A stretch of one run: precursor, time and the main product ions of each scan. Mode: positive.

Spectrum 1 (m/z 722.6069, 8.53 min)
301.2186|50
319.2270|72
369.3521|999
607.5724|51
687.5695|120
722.6021|671

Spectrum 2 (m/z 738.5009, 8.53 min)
88.1130|37
89.1147|10
165.0903|80
310.1421|65
348.3276|16
369.3540|31
449.2810|7
580.5367|26
619.5038|10
633.6092|10
651.6367|23
670.6238|9
672.6210|12
685.5671|12
703.5355|16
703.5750|12
736.1499|7
738.5070|999

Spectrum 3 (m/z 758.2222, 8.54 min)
147.0654|14
184.0745|13
207.0317|12
221.0836|31
281.0509|155
295.1031|10
326.9674|12
341.0187|62
355.0711|47
415.0366|45
429.0885|78
503.1082|114
758.2207|999

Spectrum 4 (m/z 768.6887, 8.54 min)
88.1143|125
184.0735|27
282.2797|44
339.2944|6
341.3078|6
363.2940|13
389.3049|51
495.4033|21
579.5386|23
627.5292|25
686.5775|7
710.5264|7
710.5734|11
733.5902|9
751.6285|12
768.6819|999

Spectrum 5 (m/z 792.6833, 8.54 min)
88.1140|930
184.0758|214
310.3109|475
385.2889|131
491.3702|999
493.3721|162
493.3879|343
495.3958|365
519.4033|914
577.5383|431
603.5187|119
603.5363|617
607.5536|329
641.5267|184
671.6244|409
749.5906|233
757.6983|217
775.6415|270

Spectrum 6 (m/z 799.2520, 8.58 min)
59.0635|114
71.0877|37
113.1353|40
149.0237|230
150.0269|39
167.0327|53
184.0739|115
279.1613|196
280.1656|49
391.2830|999
392.2867|844
695.6069|39
736.1300|179
781.0750|37
782.5746|37
799.2577|559

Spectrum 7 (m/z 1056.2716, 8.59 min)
223.0643|5
266.9998|11
281.0508|30
297.0822|11
341.0182|31
355.0709|113
371.1017|151
415.0370|7
429.0880|79
445.1196|109
503.1061|14
519.1377|23
1056.2749|999

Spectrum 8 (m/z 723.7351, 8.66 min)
88.1135|420
264.2689|37
369.3517|114
370.3557|141
600.6072|19
618.6185|249
636.6263|110
688.5758|13
723.7319|999

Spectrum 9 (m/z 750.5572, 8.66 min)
88.1132|74
310.3093|23
549.4819|11
645.6348|12
650.6316|8
651.6463|12
709.3629|275
750.5526|999

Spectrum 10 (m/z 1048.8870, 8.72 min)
413.2628|93
658.6124|999
988.7487|48

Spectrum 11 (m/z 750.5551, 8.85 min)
88.1130|60
264.2691|102
265.2719|62
615.6285|69
632.6331|124
633.6349|797
650.6448|44
651.6461|232
750.5532|999

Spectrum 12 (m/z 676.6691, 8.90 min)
262.2545|35
264.2676|151
290.2836|53
292.2998|59
429.3679|41
445.3703|51
616.1754|466
640.6346|71
658.6461|999

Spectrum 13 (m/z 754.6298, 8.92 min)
88.1132|36
102.1307|39
635.6345|40
672.6271|973
712.3802|92
713.3829|795
754.6222|999

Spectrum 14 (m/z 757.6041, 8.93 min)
184.0732|54
672.6248|999
695.6097|31
757.5981|947

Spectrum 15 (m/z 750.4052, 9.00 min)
88.1128|44
617.1794|42
709.3800|999
750.4078|189

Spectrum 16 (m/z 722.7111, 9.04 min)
59.0636|88
88.1131|16
369.3561|24
423.3495|27
425.3648|70
449.3664|36
451.3891|15
463.3805|17
477.3979|14
519.4446|20
561.5008|18
575.4941|24
607.5638|25
646.6523|35
704.6947|21
705.5018|28
705.6207|22
722.7121|999

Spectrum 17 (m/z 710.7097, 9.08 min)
88.1132|56
411.3468|209
439.3775|315
465.3946|215
467.4090|150
493.4242|999
521.4581|346
647.6560|34

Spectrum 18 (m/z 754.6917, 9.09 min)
88.1131|201
102.1298|18
236.2349|7
481.3836|12
495.4423|16
523.4700|91
551.5024|93
577.5179|12
653.6831|6
672.6462|11
696.5795|8
719.5980|36
752.2786|8
754.6839|999

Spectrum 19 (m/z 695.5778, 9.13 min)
327.2390|32
369.3514|188
580.5380|999
695.5720|908

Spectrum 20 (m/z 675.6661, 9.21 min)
360.3513|346
638.5887|39
640.6266|999
641.6884|60
642.0912|82
642.2928|84
642.4827|42
642.6674|284
642.8832|125
658.6375|73
675.6638|87

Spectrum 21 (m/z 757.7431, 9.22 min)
83.0881|17
100.1134|271
337.2425|39
338.2475|27
697.5957|113
755.3143|8
757.7446|999

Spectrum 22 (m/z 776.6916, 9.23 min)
88.1137|106
360.3482|74
574.4867|42
575.4949|64
577.5164|162
640.6271|999
675.6669|206
680.6061|44
716.4587|41
758.5967|30
759.7412|57

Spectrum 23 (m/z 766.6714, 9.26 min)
88.1138|150
102.1287|34
660.6623|8
661.6426|5
661.6676|17
679.6776|5
681.6248|139
749.6247|6
766.6699|999

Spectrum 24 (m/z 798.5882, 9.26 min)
149.0237|126
161.1342|52
167.0333|38
279.1582|44
391.2843|790
408.3087|32
499.3748|148
501.3874|78
525.3940|177
527.4083|208
575.5002|999
680.6088|53
780.7346|45
798.5775|211

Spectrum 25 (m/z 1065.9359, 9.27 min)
149.0216|111
167.0332|46
184.0719|46
279.1613|42
310.3038|52
310.3135|40
360.3483|78
391.2835|999
413.2694|37
640.6269|842
658.6370|35
675.6597|253
680.6161|77
780.5858|38
882.8139|68
1030.8414|44
1048.8425|320
1048.8794|247

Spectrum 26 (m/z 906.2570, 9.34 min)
207.0320|9
221.0842|33
281.0505|32
295.1018|11
341.0214|38
355.0700|112
369.1206|5
400.9913|5
415.0397|11
429.0894|161
489.0593|6
503.1091|17
577.1226|5
889.2382|11
906.2607|999

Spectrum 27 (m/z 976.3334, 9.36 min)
88.1132|273
680.6118|11
806.5751|12
891.5804|31
894.7335|32
907.5239|59
911.5037|33
913.3625|26
913.4180|26
916.4063|13
916.5431|13
918.6936|13
923.5256|30
941.8033|20
959.5892|24
976.3433|999

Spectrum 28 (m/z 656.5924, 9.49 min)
161.1301|47
271.2282|35
309.0472|136
337.0791|46
369.3521|999
383.3139|37
411.3569|53
439.3766|238
579.3457|91
591.3539|41
591.3808|105
621.4174|98
621.4380|30
639.4186|31
639.5742|101
656.5983|354

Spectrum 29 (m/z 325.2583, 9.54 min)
84.0825|75
86.0978|33
88.1131|999
102.1309|42
137.0695|30
171.1184|30
180.1761|61
196.1181|38
196.1455|88
208.1676|114
223.1073|52
224.1085|35
224.1391|42
224.1824|45
238.1555|170
242.1836|115
283.1653|30
308.2597|78

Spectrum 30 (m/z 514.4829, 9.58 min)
88.1143|999
116.1433|61
413.2654|462
512.8503|52
514.4896|988

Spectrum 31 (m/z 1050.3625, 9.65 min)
88.1130|266
184.0730|469
185.0819|40
769.6492|24
795.6307|54
822.6449|122
822.6738|252
907.6726|26
937.5610|67
997.6332|42
1015.5785|56
1050.3684|999

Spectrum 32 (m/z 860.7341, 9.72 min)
88.1128|25
549.4907|118
551.5031|421
573.4893|17
575.5036|25
577.5168|27
587.4634|26
843.7045|106
860.7274|999

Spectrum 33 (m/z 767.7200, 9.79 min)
466.3985|35
467.4091|356
468.4133|776
493.4252|560
494.4290|999
495.4418|215
496.4451|374
521.4557|212
522.4604|517
523.4714|64
524.4756|160
549.4872|231
550.4922|595
551.5045|43
552.5084|118
577.5201|219
578.5241|653
750.6714|49

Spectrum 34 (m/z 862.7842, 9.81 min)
88.1138|336
547.4753|11
549.4918|50
563.4731|10
575.5045|252
577.5185|109
589.4844|12
603.5338|120
845.7255|23
860.0317|11
862.7794|999

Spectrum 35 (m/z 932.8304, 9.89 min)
88.1139|233
337.2785|36
585.4884|37
599.4979|112
611.5001|39
623.5078|93
635.4998|97
637.5198|55
847.6680|82
849.6957|63
850.6965|999
874.6948|129
914.8281|67
915.7494|179
915.8569|66

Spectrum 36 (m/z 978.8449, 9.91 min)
60.0845|6
88.1137|8
100.1149|10
102.1281|184
116.1448|6
893.6916|6
893.7137|19
896.7075|11
920.7330|8
925.7781|47
943.7835|51
961.7957|17
961.8460|7
973.7449|8
978.8412|999

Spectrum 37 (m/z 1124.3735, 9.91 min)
88.1132|181
850.6855|28
1124.3774|999

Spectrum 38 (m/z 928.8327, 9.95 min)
100.1115|7
102.1285|223
831.5277|9
893.6351|8
911.7269|32
928.8258|999

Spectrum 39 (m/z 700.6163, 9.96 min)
143.0161|181
413.3065|326
602.5222|60
683.5986|999
700.6248|507

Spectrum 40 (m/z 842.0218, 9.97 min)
88.1131|999
89.1166|311
102.1303|546
552.5090|401
553.5204|803
823.8676|163
824.8199|163

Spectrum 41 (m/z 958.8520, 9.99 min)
88.1130|34
611.5051|41
625.5226|51
637.5226|85
649.5228|45
876.7173|999
900.7151|55
941.7486|64

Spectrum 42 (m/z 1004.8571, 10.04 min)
100.1110|7
102.1282|199
599.4988|6
925.7161|15
944.6658|8
1004.8575|999

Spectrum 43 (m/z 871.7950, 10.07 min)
549.4886|662
550.4917|999
571.4727|149
572.4756|292
573.4879|183
574.4918|352
575.5042|314
576.5068|579
577.5197|173
578.5231|326
597.4882|317
598.4918|674
599.5036|132
600.5070|292
602.5225|104
626.5236|151
836.7181|123
854.7318|820

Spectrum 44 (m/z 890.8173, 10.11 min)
88.1137|408
575.4999|43
577.5197|215
603.5359|55
605.5529|15
873.7507|43
890.8101|999

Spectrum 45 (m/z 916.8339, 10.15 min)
88.1133|411
601.5193|24
603.5336|116
605.5496|136
899.7709|34
916.8266|999

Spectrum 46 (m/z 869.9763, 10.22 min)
88.1124|990
89.1190|387
265.2760|260
524.4806|313
548.4708|160
553.5139|214
554.5015|214
572.5715|999
575.5037|164
579.5314|219
580.5519|165
596.4825|111
598.5934|501
782.5510|870
782.5829|509
834.8002|175
851.8885|332
852.8088|443

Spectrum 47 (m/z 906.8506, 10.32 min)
74.0975|14
102.1287|306
649.5171|11
903.9358|10
906.8419|999

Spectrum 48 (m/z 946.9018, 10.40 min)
88.1136|999
89.1167|207
102.1287|127

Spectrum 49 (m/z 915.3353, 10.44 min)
599.5040|10
601.5173|14
603.5339|12
609.8627|28
610.8738|281
611.8805|314
612.8850|187
613.8880|70
614.8918|11
627.5372|10
896.8777|12
915.3348|999

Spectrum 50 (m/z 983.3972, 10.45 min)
88.1130|171
100.1109|79
101.1185|11
357.0606|13
601.5057|35
603.5272|13
603.5462|22
906.6602|27
965.5516|18
966.6754|50
966.7101|35
966.7501|22
983.3933|999

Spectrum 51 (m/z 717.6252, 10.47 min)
148.1210|23
369.3531|187
370.3561|633
371.3576|746
372.3599|278
700.6052|29
717.6256|999

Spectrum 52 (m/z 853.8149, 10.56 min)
524.4839|35
551.5026|113
552.5062|328
553.5084|552
554.5120|392
577.5204|92
578.5218|481
579.5260|999
580.5298|813
607.5634|30
608.5657|52

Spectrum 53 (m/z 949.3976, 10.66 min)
88.1144|36
102.1288|89
605.5402|9
612.8821|159
613.9022|80
644.9410|280
645.9398|119
646.9512|12
891.7578|9
907.7512|17
907.7820|49
949.4022|999

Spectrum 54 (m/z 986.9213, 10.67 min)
88.1132|57
102.1289|108
969.8106|10
969.8663|6
986.9073|999

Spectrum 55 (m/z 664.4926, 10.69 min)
147.1168|31
161.1328|39
367.3290|38
369.3506|999
496.2685|54
563.4152|40
577.4285|58
608.3899|63
629.5293|124
647.4299|52
647.5436|56

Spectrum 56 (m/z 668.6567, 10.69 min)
369.3519|449
370.3550|999
371.3586|761

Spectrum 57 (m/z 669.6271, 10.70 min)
369.3521|241
370.3555|804
371.3591|999
372.3613|452
669.6277|776

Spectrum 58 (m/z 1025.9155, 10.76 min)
88.1125|93
605.5510|27
657.4906|12
743.5073|17
883.7668|156
885.8032|21
909.7936|27
924.7809|16
948.6583|14
948.7041|51
962.6451|26
965.7567|20
1008.7136|42
1008.7499|103
1008.8516|12
1008.9335|20
1022.6366|12
1025.9111|999

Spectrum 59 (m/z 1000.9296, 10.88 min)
88.1138|117
102.1294|11
350.3444|27
429.3810|8
579.5272|15
866.8149|39
899.7913|15
936.8047|11
940.6729|8
983.8346|8
983.9807|8
1000.9200|999

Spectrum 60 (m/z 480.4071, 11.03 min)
88.1131|999
89.1162|389

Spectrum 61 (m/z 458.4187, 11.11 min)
88.1132|999
102.1281|41
441.3372|60
458.4209|679

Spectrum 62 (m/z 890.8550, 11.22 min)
547.4667|24
575.5000|62
577.5173|25
589.5535|113
591.5673|352
593.5868|459
603.5328|93
605.5513|21
617.5866|370
619.6003|51
645.6183|98
647.6353|19
873.8279|101
890.8456|999

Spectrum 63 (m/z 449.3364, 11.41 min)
59.0632|444
88.1138|17
102.1288|61
366.2104|16
414.2772|21
449.3426|999

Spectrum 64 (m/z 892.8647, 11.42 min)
323.0984|21
575.3823|63
577.5179|99
591.5676|218
593.5877|653
605.5489|77
619.6027|625
621.6198|86
647.6304|123
827.6640|187
845.6765|37
857.7090|171
875.7122|59
875.8422|160
892.8621|999

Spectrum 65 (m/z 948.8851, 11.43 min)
369.3513|69
549.4892|11
551.4984|14
563.4958|9
577.5150|28
649.5928|264
651.6043|197
675.6310|57
677.6417|9
931.8461|12
948.8729|999

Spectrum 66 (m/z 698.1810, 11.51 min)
521.1391|114
594.1691|189
638.1570|999
656.1656|53
698.1792|541

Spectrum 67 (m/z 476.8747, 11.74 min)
263.0168|332
303.0364|297
356.9245|386
372.9352|724
380.7957|466
380.9322|311
394.2190|384
398.8253|386
398.8464|999
416.9452|603
416.9628|511
419.0454|326
432.9638|899
440.8845|740
458.7881|389
458.8333|730
458.8909|341
476.8818|348

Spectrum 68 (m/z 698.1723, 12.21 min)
521.1404|101
594.1697|163
638.1564|999
656.1664|85
698.1793|556

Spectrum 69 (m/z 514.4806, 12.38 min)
88.1132|790
102.1285|32
413.2667|376
497.3807|28
514.4825|999

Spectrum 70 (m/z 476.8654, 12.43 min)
88.1143|194
128.9530|470
263.0115|224
263.0245|168
269.0350|283
356.8732|261
356.9193|261
372.9324|200
398.8382|586
416.8473|352
416.9564|282
416.9866|423
433.0359|215
440.8788|652
458.8056|776
458.8306|148
458.8790|148
460.2812|999

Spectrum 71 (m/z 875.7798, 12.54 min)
575.5031|75
576.5071|143
577.5176|72
578.5229|127
601.5196|68
602.5232|149
603.5312|8
604.5432|19
815.6733|6
857.7079|16
858.7653|29
858.9067|7
875.7886|999

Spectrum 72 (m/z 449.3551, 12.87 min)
59.0632|999
102.1281|72

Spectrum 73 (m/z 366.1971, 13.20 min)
88.1135|724
201.0471|98
279.0933|999
331.2509|38
366.2007|324

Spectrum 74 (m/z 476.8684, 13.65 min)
107.9657|202
128.9547|442
263.0173|999
269.0433|798
329.8501|236
345.0963|723
347.9967|847
372.9368|501
414.8296|660
416.8530|662
416.8861|794
416.9466|662
416.9726|397
417.0201|265
440.8860|476
458.8809|694
459.2709|139
459.2936|278

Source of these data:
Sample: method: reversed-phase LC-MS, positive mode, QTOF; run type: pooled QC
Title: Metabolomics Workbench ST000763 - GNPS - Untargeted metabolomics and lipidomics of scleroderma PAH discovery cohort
